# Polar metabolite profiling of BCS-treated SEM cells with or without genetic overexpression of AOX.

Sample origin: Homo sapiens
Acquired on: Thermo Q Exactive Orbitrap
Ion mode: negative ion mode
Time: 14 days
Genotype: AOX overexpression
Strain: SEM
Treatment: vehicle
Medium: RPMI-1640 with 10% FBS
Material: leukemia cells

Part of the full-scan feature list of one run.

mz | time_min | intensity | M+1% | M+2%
243.009 | 8.19 | 9.6e4 | - | -
353.090 | 8.19 | 7.7e4 | - | -
195.811 | 8.21 | 2.9e5 | - | -
266.998 | 8.21 | 1.8e5 | - | -
262.062 | 8.21 | 1.3e5 | - | -
354.068 | 8.21 | 8.3e4 | - | -
351.056 | 8.21 | 8.2e4 | - | -
638.997 | 8.21 | 7.8e4 | - | -
342.021 | 8.21 | 7.2e4 | - | -
381.988 | 8.21 | 6.9e4 | - | -
507.010 | 8.21 | 6.3e4 | - | -
89.024 | 8.24 | 1.4e6 | - | -
308.067 | 8.24 | 1.3e6 | - | -
75.009 | 8.24 | 1.2e6 | - | -
213.981 | 8.24 | 7.2e5 | - | -
177.040 | 8.24 | 7.0e5 | - | -
83.014 | 8.24 | 4.2e5 | - | -
299.062 | 8.24 | 3.3e5 | - | -
357.068 | 8.24 | 2.9e5 | 20 | -
100.012 | 8.24 | 2.7e5 | - | -
271.067 | 8.24 | 2.4e5 | - | -
185.969 | 8.24 | 2.1e5 | - | -
313.023 | 8.24 | 1.9e5 | - | -
101.005 | 8.24 | 1.5e5 | - | -
349.058 | 8.24 | 1.4e5 | - | -
563.042 | 8.24 | 1.1e5 | - | -
132.868 | 8.24 | 1.1e5 | - | -
589.031 | 8.24 | 1.0e5 | - | -
551.980 | 8.24 | 9.2e4 | - | -
326.073 | 8.24 | 9.2e4 | - | -
247.026 | 8.24 | 8.3e4 | - | -
289.056 | 8.24 | 6.7e4 | - | -
534.022 | 8.26 | 7.1e4 | - | -
316.991 | 8.26 | 1.3e6 | - | -
322.001 | 8.26 | 3.9e5 | - | -
350.054 | 8.26 | 3.2e5 | - | -
239.003 | 8.26 | 2.7e5 | - | -
342.980 | 8.26 | 2.2e5 | - | -
127.999 | 8.26 | 2.2e5 | - | -
567.049 | 8.26 | 2.1e5 | 11 | 9
227.006 | 8.26 | 2.0e5 | - | -
161.026 | 8.26 | 1.8e5 | - | -
291.008 | 8.26 | 1.6e5 | - | -
664.986 | 8.26 | 1.4e5 | - | -
351.073 | 8.26 | 1.3e5 | - | -
133.014 | 8.26 | 1.2e5 | - | -
315.057 | 8.26 | 1.2e5 | - | -
366.970 | 8.26 | 1.0e5 | - | -
318.986 | 8.26 | 1.0e5 | - | -
138.002 | 8.26 | 9.9e4 | - | -
512.041 | 8.26 | 7.2e4 | - | -
491.094 | 8.26 | 7.2e4 | - | -
357.031 | 8.26 | 7.1e4 | - | -
277.038 | 8.26 | 6.8e4 | - | -
338.973 | 8.26 | 6.8e4 | - | -
369.067 | 8.26 | 6.8e4 | - | -
353.053 | 8.28 | 1.4e6 | 12 | -
403.556 | 8.28 | 6.8e4 | - | -
112.988 | 8.29 | 1.1e6 | - | -
229.000 | 8.29 | 5.0e5 | - | -
124.988 | 8.29 | 3.4e5 | - | -
352.070 | 8.29 | 2.9e5 | - | -
241.012 | 8.29 | 2.5e5 | - | -
808.122 | 8.29 | 2.0e5 | - | -
333.062 | 8.29 | 1.7e5 | - | -
343.052 | 8.29 | 1.6e5 | - | -
229.958 | 8.29 | 1.4e5 | - | -
134.987 | 8.29 | 1.2e5 | - | -
643.005 | 8.29 | 1.2e5 | - | -
320.063 | 8.29 | 1.0e5 | - | -
130.998 | 8.29 | 9.9e4 | - | -
217.048 | 8.29 | 9.6e4 | - | -
303.002 | 8.29 | 8.4e4 | - | -
273.073 | 8.29 | 7.1e4 | - | -
281.051 | 8.31 | 6.6e5 | - | -
305.032 | 8.31 | 8.6e4 | - | -
309.046 | 8.31 | 1.1e6 | - | -
249.025 | 8.31 | 1.1e6 | 11 | -
228.009 | 8.31 | 7.4e5 | - | -
334.058 | 8.31 | 5.4e5 | - | -
289.037 | 8.31 | 5.1e5 | - | -
323.043 | 8.31 | 4.4e5 | 6 | -
322.994 | 8.31 | 4.2e5 | - | -
352.056 | 8.31 | 3.7e5 | - | -
317.032 | 8.31 | 2.2e5 | - | -
382.063 | 8.31 | 2.2e5 | - | -
230.997 | 8.31 | 1.8e5 | - | -
317.994 | 8.31 | 1.7e5 | - | -
183.007 | 8.31 | 1.6e5 | - | -
322.046 | 8.31 | 1.6e5 | - | -
318.064 | 8.31 | 1.5e5 | - | -
311.062 | 8.31 | 1.2e5 | - | -
319.995 | 8.31 | 1.2e5 | - | -
207.014 | 8.31 | 1.1e5 | - | -
288.041 | 8.31 | 1.1e5 | - | -
513.024 | 8.31 | 1.1e5 | - | -
305.051 | 8.31 | 8.8e4 | - | -
437.071 | 8.31 | 8.1e4 | - | -
247.004 | 8.31 | 7.9e4 | - | -
458.068 | 8.31 | 6.8e4 | - | -
356.998 | 8.31 | 6.5e4 | - | -
660.979 | 8.31 | 6.5e4 | - | -
323.080 | 8.31 | 6.2e4 | - | -
245.007 | 8.33 | 1.6e5 | - | -
145.008 | 8.34 | 1.2e6 | - | -
88.040 | 8.34 | 1.1e6 | - | -
196.986 | 8.34 | 7.1e5 | - | -
145.059 | 8.34 | 7.0e5 | - | -
145.022 | 8.34 | 5.8e5 | - | -
244.023 | 8.34 | 5.5e5 | - | -
146.021 | 8.34 | 3.2e5 | - | -
118.051 | 8.34 | 3.2e5 | - | -
145.002 | 8.34 | 2.8e5 | - | -
198.983 | 8.34 | 2.7e5 | - | -
94.925 | 8.34 | 2.4e5 | - | -
246.020 | 8.34 | 2.2e5 | - | -
152.996 | 8.34 | 1.6e5 | - | -
310.050 | 8.34 | 1.4e5 | - | -
148.022 | 8.34 | 1.3e5 | - | -
162.013 | 8.34 | 1.2e5 | - | -
230.067 | 8.34 | 1.1e5 | - | -
364.991 | 8.35 | 7.1e5 | - | -
257.981 | 8.35 | 4.5e5 | - | -
380.065 | 8.35 | 4.4e5 | - | -
362.993 | 8.35 | 2.7e5 | - | -
586.992 | 8.35 | 2.5e5 | - | -
259.985 | 8.35 | 1.2e5 | - | -
361.057 | 8.35 | 1.0e5 | - | -
276.987 | 8.35 | 8.8e4 | - | -
144.006 | 8.36 | 1.2e6 | - | -
216.993 | 8.36 | 1.1e6 | - | -
92.928 | 8.36 | 3.0e5 | - | -
179.056 | 8.36 | 2.9e5 | - | -
216.000 | 8.36 | 2.4e5 | - | -
227.015 | 8.36 | 2.0e5 | - | -
310.998 | 8.36 | 1.4e5 | - | -
316.036 | 8.36 | 8.1e4 | - | -
105.019 | 8.38 | 1.3e6 | - | -
182.988 | 8.38 | 9.4e5 | - | -
112.988 | 8.38 | 8.2e5 | - | -
371.047 | 8.38 | 4.2e5 | - | -
154.014 | 8.38 | 3.0e5 | - | -
246.057 | 8.38 | 2.6e5 | - | -
214.012 | 8.38 | 2.5e5 | - | -
389.052 | 8.38 | 2.4e5 | - | -
114.019 | 8.38 | 1.9e5 | - | -
248.054 | 8.38 | 1.2e5 | - | -
275.040 | 8.38 | 9.1e4 | - | -
425.003 | 8.38 | 6.4e4 | - | -
234.158 | 8.38 | 6.3e4 | - | -
88.004 | 8.41 | 1.4e6 | - | -
390.048 | 8.41 | 8.3e5 | - | -
345.027 | 8.41 | 6.8e5 | - | -
160.025 | 8.41 | 6.3e5 | - | -
319.031 | 8.41 | 4.5e5 | - | -
158.993 | 8.41 | 2.8e5 | - | -
361.022 | 8.41 | 1.9e5 | - | -
247.994 | 8.41 | 1.9e5 | - | -
344.030 | 8.41 | 1.7e5 | - | -
222.991 | 8.41 | 1.5e5 | - | -
305.015 | 8.41 | 1.4e5 | - | -
219.051 | 8.41 | 1.1e5 | - | -
375.998 | 8.41 | 1.0e5 | - | -
405.028 | 8.41 | 1.0e5 | - | -
86.001 | 8.41 | 8.8e4 | - | -
423.005 | 8.41 | 8.5e4 | - | -
313.004 | 8.41 | 8.3e4 | - | -
229.012 | 8.41 | 8.2e4 | - | -
249.991 | 8.41 | 7.9e4 | - | -
244.985 | 8.41 | 7.7e4 | - | -
396.046 | 8.41 | 7.4e4 | - | -
318.047 | 8.41 | 7.0e4 | - | -
360.038 | 8.41 | 7.0e4 | - | -
441.015 | 8.41 | 6.9e4 | - | -
421.043 | 8.41 | 6.8e4 | - | -
358.015 | 8.41 | 6.8e4 | - | -
385.051 | 8.41 | 6.8e4 | - | -
364.991 | 8.43 | 8.8e5 | - | -
380.066 | 8.43 | 4.9e5 | - | -
351.038 | 8.43 | 2.4e5 | - | -
350.041 | 8.43 | 8.0e4 | - | -
366.988 | 8.43 | 7.8e4 | - | -
390.036 | 8.43 | 1.4e6 | - | -
378.036 | 8.43 | 2.9e5 | - | -
406.044 | 8.43 | 2.9e5 | - | -
403.061 | 8.43 | 1.5e5 | - | -
100.040 | 8.43 | 1.5e5 | - | -
348.057 | 8.43 | 1.2e5 | - | -
199.805 | 8.43 | 1.2e5 | - | -
366.068 | 8.43 | 1.2e5 | - | -
405.048 | 8.43 | 1.1e5 | - | -
116.035 | 8.43 | 1.1e5 | - | -
346.059 | 8.43 | 1.0e5 | - | -
407.027 | 8.43 | 1.0e5 | - | -
112.999 | 8.43 | 9.0e4 | - | -
171.030 | 8.43 | 8.7e4 | - | -
367.033 | 8.43 | 8.6e4 | - | -
294.993 | 8.43 | 8.4e4 | - | -
333.027 | 8.43 | 8.2e4 | - | -
358.039 | 8.43 | 8.1e4 | - | -
346.030 | 8.43 | 7.8e4 | - | -
437.030 | 8.43 | 7.3e4 | - | -
103.040 | 8.43 | 7.0e4 | - | -
360.025 | 8.43 | 6.6e4 | - | -
374.054 | 8.45 | 2.4e5 | 12 | -
408.046 | 8.46 | 3.9e5 | - | -
397.043 | 8.46 | 2.6e5 | - | -
410.046 | 8.46 | 2.2e5 | 29 | -
422.003 | 8.46 | 1.6e5 | - | -
145.063 | 8.46 | 1.5e5 | - | -
215.032 | 8.46 | 1.5e5 | - | -
200.020 | 8.46 | 1.1e5 | - | -
380.051 | 8.46 | 1.0e5 | - | -
404.044 | 8.46 | 8.8e4 | - | -
183.013 | 8.46 | 6.8e4 | - | -
394.044 | 8.46 | 6.3e4 | - | -
578.949 | 8.49 | 2.7e5 | - | -
134.046 | 8.49 | 1.3e5 | - | -
349.998 | 8.49 | 1.0e5 | - | -
193.008 | 8.49 | 8.0e4 | - | -
392.064 | 8.49 | 7.9e4 | - | -
398.058 | 8.49 | 7.8e4 | - | -
665.122 | 8.49 | 7.5e4 | - | -
288.970 | 8.49 | 7.2e4 | - | -
179.020 | 8.49 | 6.6e4 | - | -
139.984 | 8.51 | 1.3e6 | - | -
143.108 | 8.51 | 6.8e5 | - | -
427.053 | 8.51 | 2.3e5 | - | -
664.119 | 8.51 | 1.9e5 | - | -
173.082 | 8.51 | 1.1e5 | - | -
424.054 | 8.51 | 1.1e5 | - | -
155.071 | 8.51 | 7.6e4 | - | -
579.953 | 8.51 | 7.3e4 | - | -
353.036 | 8.51 | 6.7e4 | - | -
257.981 | 8.53 | 1.3e6 | 14 | 20
380.066 | 8.53 | 8.4e5 | - | -
334.046 | 8.53 | 8.3e5 | - | -
307.048 | 8.53 | 4.5e5 | - | -
362.994 | 8.53 | 4.3e5 | - | -
304.067 | 8.53 | 3.6e5 | 15 | -
275.013 | 8.53 | 3.2e5 | - | -
426.070 | 8.53 | 2.6e5 | - | -
378.050 | 8.53 | 2.5e5 | - | -
379.069 | 8.53 | 2.5e5 | - | -
425.087 | 8.53 | 2.0e5 | - | -
260.992 | 8.53 | 1.5e5 | - | -
426.937 | 8.53 | 1.2e5 | - | -
302.052 | 8.53 | 1.2e5 | - | -
306.052 | 8.53 | 1.1e5 | - | -
423.070 | 8.53 | 9.1e4 | - | -
276.987 | 8.53 | 8.3e4 | - | -
350.976 | 8.53 | 7.6e4 | - | -
398.962 | 8.53 | 7.5e4 | - | -
345.058 | 8.53 | 7.2e4 | - | -
350.054 | 8.53 | 7.0e4 | - | -
291.084 | 8.53 | 6.4e4 | - | -
274.057 | 8.53 | 6.4e4 | - | -
546.957 | 8.54 | 1.1e5 | - | -
244.046 | 8.54 | 8.7e4 | - | -
290.088 | 8.54 | 7.8e4 | - | -
199.134 | 8.54 | 6.8e4 | - | -
419.988 | 8.54 | 6.3e4 | - | -
562.954 | 8.56 | 2.3e5 | - | -
323.062 | 8.56 | 1.3e5 | - | -
280.972 | 8.56 | 1.3e5 | - | -
506.980 | 8.56 | 1.3e5 | - | -
141.980 | 8.56 | 1.2e5 | - | -
231.051 | 8.56 | 8.3e4 | - | -
184.991 | 8.56 | 7.0e4 | - | -
382.034 | 8.56 | 6.7e4 | - | -
305.051 | 8.56 | 6.4e4 | - | -
112.988 | 8.59 | 9.2e5 | - | -
257.981 | 8.59 | 5.5e5 | - | -
171.139 | 8.59 | 4.4e5 | - | -
364.991 | 8.59 | 3.8e5 | - | -
137.024 | 8.59 | 1.2e5 | - | -
127.076 | 8.59 | 1.0e5 | - | -
197.994 | 8.59 | 1.0e5 | - | -
259.984 | 8.59 | 9.9e4 | - | -
295.885 | 8.59 | 8.6e4 | - | -
399.042 | 8.59 | 7.9e4 | - | -
229.986 | 8.59 | 7.5e4 | - | -
200.986 | 8.59 | 7.2e4 | - | -
191.028 | 8.59 | 6.7e4 | - | -
372.971 | 8.61 | 6.3e4 | - | -
143.035 | 8.61 | 1.3e5 | - | -
197.996 | 8.61 | 1.3e5 | - | -
201.981 | 8.61 | 1.2e5 | - | -
185.118 | 8.61 | 1.1e5 | - | -
343.028 | 8.61 | 8.7e4 | - | -
423.058 | 8.61 | 8.6e4 | - | -
561.970 | 8.61 | 8.6e4 | - | -
246.023 | 8.61 | 7.4e4 | - | -
144.111 | 8.61 | 7.2e4 | - | -
390.981 | 8.61 | 6.9e4 | - | -
423.039 | 8.63 | 1.1e5 | - | -
166.054 | 8.64 | 2.5e5 | - | -
145.050 | 8.64 | 1.8e5 | - | -
185.155 | 8.64 | 1.3e5 | - | -
201.052 | 8.64 | 1.2e5 | - | -
197.977 | 8.64 | 1.2e5 | - | -
187.098 | 8.64 | 1.1e5 | - | -
135.971 | 8.64 | 8.7e4 | - | -
152.980 | 8.64 | 6.5e4 | - | -
402.061 | 8.66 | 1.2e5 | - | -
151.004 | 8.66 | 3.6e5 | - | -
165.019 | 8.66 | 3.6e5 | - | -
564.953 | 8.66 | 2.4e5 | - | -
157.087 | 8.66 | 2.0e5 | - | -
321.046 | 8.66 | 1.9e5 | - | -
125.024 | 8.66 | 1.3e5 | - | -
226.018 | 8.66 | 1.2e5 | - | -
215.056 | 8.66 | 1.1e5 | - | -
110.991 | 8.66 | 1.1e5 | - | -
155.035 | 8.66 | 9.2e4 | - | -
221.030 | 8.66 | 8.9e4 | - | -
191.029 | 8.66 | 8.1e4 | - | -
281.028 | 8.66 | 7.8e4 | - | -
74.025 | 8.66 | 7.5e4 | - | -
348.029 | 8.66 | 7.3e4 | - | -
249.170 | 8.66 | 7.0e4 | - | -
123.902 | 8.66 | 6.3e4 | - | -
118.051 | 8.69 | 8.2e5 | - | -
123.061 | 8.69 | 4.7e5 | - | -
308.099 | 8.69 | 2.3e5 | - | -
166.999 | 8.69 | 1.8e5 | - | -
320.965 | 8.69 | 1.6e5 | 11 | -
123.009 | 8.69 | 1.4e5 | - | -
565.946 | 8.69 | 1.4e5 | 26 | -
74.991 | 8.69 | 1.2e5 | - | -
233.067 | 8.69 | 1.1e5 | - | -
361.039 | 8.69 | 8.5e4 | - | -
187.061 | 8.69 | 7.7e4 | - | -
100.987 | 8.69 | 6.5e4 | - | -
159.103 | 8.69 | 6.3e4 | - | -
358.071 | 8.71 | 1.0e5 | 32 | -
281.470 | 8.71 | 1.8e5 | - | -
387.078 | 8.71 | 1.2e5 | - | -
150.002 | 8.71 | 1.2e5 | - | -
198.986 | 8.71 | 1.1e5 | - | -
211.001 | 8.71 | 1.0e5 | - | -
317.049 | 8.71 | 9.3e4 | 14 | -
379.049 | 8.71 | 8.6e4 | - | -
92.022 | 8.71 | 7.7e4 | - | -
274.971 | 8.71 | 7.7e4 | - | -
93.019 | 8.71 | 6.9e4 | - | -
174.017 | 8.71 | 6.8e4 | - | -
129.014 | 8.71 | 6.8e4 | - | -
563.949 | 8.73 | 9.6e5 | - | -
369.085 | 8.73 | 7.2e5 | 13 | 2
357.068 | 8.73 | 6.8e5 | - | -
337.058 | 8.73 | 2.9e5 | - | -
395.064 | 8.73 | 2.5e5 | - | -
309.063 | 8.73 | 2.0e5 | - | -
371.019 | 8.73 | 1.8e5 | - | -
375.078 | 8.73 | 8.0e4 | - | -
353.053 | 8.74 | 2.5e5 | - | -
384.067 | 8.74 | 2.3e5 | - | -
368.088 | 8.74 | 2.2e5 | - | -
110.025 | 8.74 | 1.8e5 | - | -
413.076 | 8.74 | 1.5e5 | - | -
118.041 | 8.74 | 8.9e4 | - | -
84.009 | 8.74 | 8.4e4 | - | -
397.081 | 8.74 | 8.4e4 | - | -
250.145 | 8.74 | 7.9e4 | - | -
131.071 | 8.74 | 7.7e4 | - | -
394.067 | 8.74 | 7.1e4 | - | -
311.062 | 8.74 | 7.0e4 | - | -
371.066 | 8.74 | 6.9e4 | - | -
177.040 | 8.74 | 6.7e4 | - | -
269.248 | 8.74 | 6.3e4 | - | -
338.078 | 8.76 | 1.4e6 | - | -
382.080 | 8.76 | 5.3e5 | 18 | -
142.999 | 8.76 | 1.3e6 | - | -
163.073 | 8.76 | 8.9e5 | - | -
364.056 | 8.76 | 7.8e5 | - | -
212.002 | 8.76 | 7.3e5 | 7 | -
448.019 | 8.76 | 5.1e5 | - | -
154.062 | 8.76 | 4.8e5 | - | -
382.067 | 8.76 | 4.2e5 | - | -
380.065 | 8.76 | 3.1e5 | - | -
364.069 | 8.76 | 2.3e5 | - | -
137.007 | 8.76 | 1.9e5 | - | -
512.991 | 8.76 | 1.6e5 | 26 | -
381.084 | 8.76 | 1.4e5 | - | -
269.014 | 8.76 | 1.3e5 | - | -
402.014 | 8.76 | 1.1e5 | - | -
201.113 | 8.76 | 9.6e4 | - | -
336.062 | 8.76 | 8.4e4 | - | -
161.046 | 8.76 | 8.0e4 | - | -
353.070 | 8.76 | 7.6e4 | - | -
422.040 | 8.76 | 7.2e4 | - | -
399.023 | 8.76 | 6.7e4 | - | -
173.045 | 8.76 | 6.3e4 | - | -
446.003 | 8.78 | 9.7e4 | - | -
431.011 | 8.78 | 8.3e4 | - | -
486.975 | 8.78 | 6.8e4 | - | -
138.015 | 8.79 | 4.6e5 | - | -
220.179 | 8.79 | 4.1e5 | - | -
203.020 | 8.79 | 2.5e5 | - | -
